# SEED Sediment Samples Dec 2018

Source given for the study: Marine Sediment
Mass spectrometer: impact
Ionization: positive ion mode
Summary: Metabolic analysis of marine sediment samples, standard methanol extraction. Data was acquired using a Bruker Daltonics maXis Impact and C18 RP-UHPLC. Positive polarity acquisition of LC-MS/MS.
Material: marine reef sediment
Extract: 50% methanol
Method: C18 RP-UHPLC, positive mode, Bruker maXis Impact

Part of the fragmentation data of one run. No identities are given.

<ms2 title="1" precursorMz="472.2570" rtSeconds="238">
<mz_array>472.256 469.248 469.749 133.086 89.061 177.112 144.077 470.251 221.137 277.097 233.071 240.110 447.233 251.080 447.739 218.099</mz_array>
<intensity_array>100 5 4 3 3 3 1 1 1 1 1 1 1 1 1 1</intensity_array>
</ms2>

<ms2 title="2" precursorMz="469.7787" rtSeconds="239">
<mz_array>133.086 89.061 177.112 447.231 144.077 277.096 233.071 240.109 251.082 189.043 321.122 391.200 448.237 331.168 134.090 287.151 178.114 166.094 284.137 468.235</mz_array>
<intensity_array>100 100 32 31 31 24 24 19 18 15 14 14 13 12 12 12 11 11 10 9</intensity_array>
</ms2>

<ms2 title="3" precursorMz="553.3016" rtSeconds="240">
<mz_array>553.301 550.292 550.793 551.296 481.264 89.060 133.087 393.213 437.234 525.287 537.291 493.260 349.182 528.280 449.238 551.800 305.159 233.068</mz_array>
<intensity_array>100 7 4 2 2 1 1 1 1 1 1 1 1 1 1 1 1 1</intensity_array>
</ms2>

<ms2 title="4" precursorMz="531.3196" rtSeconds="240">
<mz_array>494.269 494.771 495.273 133.085 89.060 177.113 101.060 495.773 145.088 87.045 510.235 139.083 444.202 510.739 175.092 90.064 73.030</mz_array>
<intensity_array>100 64 25 24 23 8 6 5 3 3 2 2 2 2 2 1 1</intensity_array>
</ms2>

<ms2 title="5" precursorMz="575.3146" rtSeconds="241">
<mz_array>575.314 572.306 572.807 573.309 89.060 525.289 481.264 133.086 437.237 393.211 537.289 569.313 493.265 573.810 449.237 349.184 177.112 305.156 550.297</mz_array>
<intensity_array>100 7 4 2 2 1 1 1 1 1 1 1 1 1 1 1 1 1 1</intensity_array>
</ms2>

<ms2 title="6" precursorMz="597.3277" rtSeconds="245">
<mz_array>597.328 594.319 594.822 595.321 133.086 89.060 481.263 525.288 437.236 569.318 393.206 581.315 177.113 493.261 537.291</mz_array>
<intensity_array>100 6 4 2 2 1 1 1 1 1 1 1 1 1 1</intensity_array>
</ms2>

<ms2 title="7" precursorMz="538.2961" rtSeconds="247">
<mz_array>538.296 133.086 89.060 503.385 535.287 364.245 536.289 177.112 535.788 193.052 144.077 365.244 504.380</mz_array>
<intensity_array>100 3 3 2 1 1 1 1 1 1 1 1 1</intensity_array>
</ms2>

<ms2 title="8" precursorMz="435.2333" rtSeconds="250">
<mz_array>89.060 133.086 393.211 361.181 405.210 349.184 305.157 177.112 435.228 233.068 261.130 433.224 419.226 375.196 87.045 251.078</mz_array>
<intensity_array>100 79 46 37 35 35 30 27 27 25 20 20 16 16 14 12</intensity_array>
</ms2>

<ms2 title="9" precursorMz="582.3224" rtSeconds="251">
<mz_array>582.322 133.085 579.315 177.112 579.813 144.077 558.012 89.060 188.106</mz_array>
<intensity_array>100 2 2 2 1 1 1 1 1</intensity_array>
</ms2>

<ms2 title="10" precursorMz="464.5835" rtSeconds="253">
<mz_array>462.911 233.069 277.097 133.085 89.060 449.235 189.044 437.235 251.082 361.182 177.113 393.207 409.175 145.016 207.054 405.214</mz_array>
<intensity_array>100 40 37 30 30 24 22 22 18 17 17 16 16 14 13 11</intensity_array>
</ms2>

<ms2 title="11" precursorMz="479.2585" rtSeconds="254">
<mz_array>479.258 477.252 477.585 89.060 133.085 437.237 233.070 277.098 449.234 177.112 393.214 361.184 321.124 405.213 251.081 303.112 207.055 189.042</mz_array>
<intensity_array>100 33 24 11 8 7 7 6 6 4 4 4 4 3 3 3 3 3</intensity_array>
</ms2>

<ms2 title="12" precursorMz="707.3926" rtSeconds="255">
<mz_array>707.393 704.384 704.884 133.086 89.060 705.389 569.313 525.286 613.341 177.113 657.367 481.262 705.890 625.339 437.237 701.392</mz_array>
<intensity_array>100 4 3 2 2 1 1 1 1 1 1 1 1 1 1 1</intensity_array>
</ms2>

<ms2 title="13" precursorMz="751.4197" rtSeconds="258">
<mz_array>751.419 748.410 748.911 133.087 89.060 569.313 657.366 525.287 749.415 177.113 613.335 481.261 625.343 749.912 437.237 701.393 221.138 393.207 581.313 745.426</mz_array>
<intensity_array>100 3 3 2 2 1 1 1 1 1 1 1 1 1 1 1 1 1 1 1</intensity_array>
</ms2>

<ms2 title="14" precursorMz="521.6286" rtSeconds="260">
<mz_array>133.085 89.060 481.262 449.236 177.112 233.069 437.238 144.076 393.207 277.093 349.183 493.261 405.206</mz_array>
<intensity_array>100 86 71 46 38 37 34 32 32 32 31 29 27</intensity_array>
</ms2>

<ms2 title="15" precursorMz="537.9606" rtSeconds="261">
<mz_array>537.961 535.954 536.288 89.060 133.086 481.262 177.112 525.289 493.263 144.076 233.070 535.308 277.096 449.237 437.235 251.083 189.046 221.137 405.209</mz_array>
<intensity_array>100 25 18 4 4 4 4 3 2 2 2 2 2 2 2 1 1 1 1</intensity_array>
</ms2>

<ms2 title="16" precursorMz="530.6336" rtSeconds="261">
<mz_array>133.087 89.061 525.289 481.263 177.112 437.236 493.265 393.211 144.077 405.208 449.236 526.292 305.160 349.185 233.071 435.215 494.268 375.200 277.130</mz_array>
<intensity_array>100 82 64 61 45 37 37 27 25 25 25 22 17 16 13 12 12 12 11</intensity_array>
</ms2>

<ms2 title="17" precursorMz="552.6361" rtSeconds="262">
<mz_array>552.635 550.630 550.964 133.087 89.060 525.286 177.112 481.263 233.071 537.291 437.241 449.234 305.154 393.210 221.137 493.263 277.094</mz_array>
<intensity_array>100 17 16 5 4 3 3 2 2 2 2 1 1 1 1 1 1</intensity_array>
</ms2>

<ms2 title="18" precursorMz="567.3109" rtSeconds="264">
<mz_array>567.310 565.305 565.639 133.086 177.111 525.289 89.061 144.077 175.098 550.628 189.045 481.263 210.152 437.238 537.283 375.194 277.094</mz_array>
<intensity_array>100 18 16 5 4 4 3 2 2 2 1 1 1 1 1 1 1</intensity_array>
</ms2>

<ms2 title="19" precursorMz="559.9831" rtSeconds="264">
<mz_array>133.086 89.060 177.112 525.292 481.262 102.067 145.087 144.078 437.238 124.081 393.209 101.061 405.212 537.290 90.064 87.045 166.087 134.089 349.186 131.070</mz_array>
<intensity_array>100 50 36 18 13 12 12 11 10 10 9 9 7 7 7 6 6 5 5 4</intensity_array>
</ms2>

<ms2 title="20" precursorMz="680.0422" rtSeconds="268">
<mz_array>680.042 431.177 678.032 678.369 89.060 133.086 425.161 177.114 481.263 613.342 657.367 525.291 437.233 569.314 145.084 393.208 127.074 432.178 166.089 134.090 483.118 405.211 221.137 465.155 625.355 526.294 669.359 409.200</mz_array>
<intensity_array>100 30 20 19 18 18 12 12 11 9 9 7 7 7 7 5 4 4 4 4 4 4 4 3 3 3 3 3</intensity_array>
</ms2>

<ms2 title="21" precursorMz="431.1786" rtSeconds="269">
<mz_array>431.178 124.938 287.063 185.115 288.066</mz_array>
<intensity_array>100 15 13 5 1</intensity_array>
</ms2>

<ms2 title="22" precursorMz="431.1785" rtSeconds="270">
<mz_array>431.178 287.063 124.937 185.115 415.232 142.948 288.067 375.118</mz_array>
<intensity_array>100 14 13 4 2 1 1 1</intensity_array>
</ms2>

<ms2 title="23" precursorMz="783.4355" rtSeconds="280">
<mz_array>783.435 215.125</mz_array>
<intensity_array>100 1</intensity_array>
</ms2>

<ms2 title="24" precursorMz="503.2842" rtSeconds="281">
<mz_array>503.283 199.133 281.043 375.199</mz_array>
<intensity_array>100 6 5 4</intensity_array>
</ms2>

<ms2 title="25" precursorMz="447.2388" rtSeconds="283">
<mz_array>447.237 215.127 174.072 259.123 427.237 251.087 199.135 197.116 437.234 216.129 321.125 215.091 233.070</mz_array>
<intensity_array>100 21 3 3 3 3 3 2 2 2 2 2 2</intensity_array>
</ms2>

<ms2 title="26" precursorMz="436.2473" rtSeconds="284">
<mz_array>215.128 216.131 395.195 197.118 125.094 97.101 199.131 171.105 427.246 295.164 133.089 361.199 427.741 349.182 393.207 317.176 89.061 361.706 121.077 185.123 339.188</mz_array>
<intensity_array>100 14 11 11 10 9 8 8 8 7 7 6 6 5 5 5 5 4 4 4 4</intensity_array>
</ms2>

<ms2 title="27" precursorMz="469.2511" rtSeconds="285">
<mz_array>469.252 215.128 133.087 259.153 216.133 361.199 177.114 197.115 89.060 281.131</mz_array>
<intensity_array>100 11 2 2 1 1 1 1 1 1</intensity_array>
</ms2>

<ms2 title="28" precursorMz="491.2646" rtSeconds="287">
<mz_array>491.265 215.128 265.082 97.101 197.118 255.122 295.166 237.107 317.173 199.130 406.222 281.131 166.091 99.046 277.094 287.150</mz_array>
<intensity_array>100 4 2 2 2 2 2 1 1 1 1 1 1 1 1 1</intensity_array>
</ms2>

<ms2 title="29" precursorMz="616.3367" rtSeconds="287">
<mz_array>616.335 540.007 477.990 215.127 455.986 393.970 558.017 89.062 133.087 413.978 475.995 351.958 415.977 331.950 289.950 391.972 229.143 259.157 457.981 411.983 303.174 247.932 287.944 201.111 395.964 373.965 602.018 311.947</mz_array>
<intensity_array>100 98 51 49 49 40 29 26 22 21 21 20 20 19 14 11 11 11 11 9 9 9 9 9 8 8 8 8</intensity_array>
</ms2>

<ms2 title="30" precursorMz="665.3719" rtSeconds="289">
<mz_array>665.373 661.863 662.368 463.252</mz_array>
<intensity_array>100 9 4 2</intensity_array>
</ms2>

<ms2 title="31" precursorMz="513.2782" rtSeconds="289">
<mz_array>513.277 215.130 121.080 197.122 259.152 385.169</mz_array>
<intensity_array>100 22 4 2 2 2</intensity_array>
</ms2>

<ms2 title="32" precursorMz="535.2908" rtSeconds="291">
<mz_array>535.289 215.128 149.022 486.186 533.171 259.156 533.322 154.160 197.122 215.091 166.046 137.133 325.220 489.173 216.131</mz_array>
<intensity_array>100 13 9 4 4 3 3 2 2 2 2 2 2 2 2</intensity_array>
</ms2>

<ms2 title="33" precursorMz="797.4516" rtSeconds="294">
<mz_array>797.450 795.435 770.437</mz_array>
<intensity_array>100 3 1</intensity_array>
</ms2>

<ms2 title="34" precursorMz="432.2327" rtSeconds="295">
<mz_array>432.232 229.144 233.069 245.139 277.100 81.071 139.109 171.103 429.249</mz_array>
<intensity_array>100 27 24 21 19 15 12 12 11</intensity_array>
</ms2>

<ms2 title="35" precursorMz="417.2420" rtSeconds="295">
<mz_array>261.131 417.245 414.280 262.134 199.131 174.073</mz_array>
<intensity_array>100 59 7 7 7 5</intensity_array>
</ms2>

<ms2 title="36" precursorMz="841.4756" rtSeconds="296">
<mz_array>841.476 839.458 837.505 351.198 478.227</mz_array>
<intensity_array>100 4 3 3 3</intensity_array>
</ms2>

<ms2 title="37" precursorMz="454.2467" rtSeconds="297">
<mz_array>454.243 229.142 199.130</mz_array>
<intensity_array>100 31 12</intensity_array>
</ms2>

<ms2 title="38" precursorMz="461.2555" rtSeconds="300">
<mz_array>461.254 199.134 109.103 149.027 284.167 93.070</mz_array>
<intensity_array>100 62 15 10 7 6</intensity_array>
</ms2>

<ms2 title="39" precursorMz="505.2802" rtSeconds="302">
<mz_array>505.281 199.133 503.214</mz_array>
<intensity_array>100 29 10</intensity_array>
</ms2>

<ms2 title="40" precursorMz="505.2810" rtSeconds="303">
<mz_array>505.278 199.132 502.273 109.098 502.759 200.141 133.082 174.073</mz_array>
<intensity_array>100 34 6 6 5 5 4 4</intensity_array>
</ms2>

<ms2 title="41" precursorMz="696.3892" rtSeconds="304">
<mz_array>696.389 693.401 694.406 199.132 243.157 693.879 213.149 81.034 133.088 349.182 188.104 299.125 153.091 166.090</mz_array>
<intensity_array>100 85 27 23 9 7 5 4 3 3 3 3 3 3</intensity_array>
</ms2>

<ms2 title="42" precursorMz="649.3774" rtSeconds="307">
<mz_array>649.377 213.149 647.363 177.111 647.416 89.060</mz_array>
<intensity_array>100 13 4 3 2 2</intensity_array>
</ms2>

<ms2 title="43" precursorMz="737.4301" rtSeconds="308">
<mz_array>737.430 213.148 199.132 734.428 735.404 133.099</mz_array>
<intensity_array>100 6 4 3 2 1</intensity_array>
</ms2>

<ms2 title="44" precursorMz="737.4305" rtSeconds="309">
<mz_array>737.428 213.148 735.404 413.177 734.428 214.155 431.191</mz_array>
<intensity_array>100 12 2 1 1 1 1</intensity_array>
</ms2>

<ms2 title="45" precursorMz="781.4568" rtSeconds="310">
<mz_array>781.455 213.147 133.086 779.449 778.476</mz_array>
<intensity_array>100 5 3 2 2</intensity_array>
</ms2>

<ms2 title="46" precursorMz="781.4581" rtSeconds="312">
<mz_array>781.456 213.149 779.433 214.151 468.198 467.188 423.229</mz_array>
<intensity_array>100 18 4 3 3 2 2</intensity_array>
</ms2>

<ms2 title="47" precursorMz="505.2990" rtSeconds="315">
<mz_array>505.300 467.195 503.318 445.210 213.148 468.201 497.191 479.189 446.214</mz_array>
<intensity_array>100 31 21 15 7 7 6 5 5</intensity_array>
</ms2>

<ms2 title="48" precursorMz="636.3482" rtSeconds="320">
<mz_array>636.347 157.123 134.083 89.061 633.353</mz_array>
<intensity_array>100 22 17 15 12</intensity_array>
</ms2>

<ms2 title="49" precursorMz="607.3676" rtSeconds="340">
<mz_array>607.366 605.347 401.220 440.156 205.096 604.839</mz_array>
<intensity_array>100 11 10 7 6 6</intensity_array>
</ms2>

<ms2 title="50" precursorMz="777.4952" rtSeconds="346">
<mz_array>777.496 323.259 775.475 774.480 324.261 133.087 773.460 767.402 325.271 774.939 87.045 89.060 463.254</mz_array>
<intensity_array>100 8 7 2 1 1 1 1 1 1 1 1 1</intensity_array>
</ms2>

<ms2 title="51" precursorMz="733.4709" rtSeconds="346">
<mz_array>733.469 731.449 323.256 730.437 89.061 133.084</mz_array>
<intensity_array>100 20 12 11 4 3</intensity_array>
</ms2>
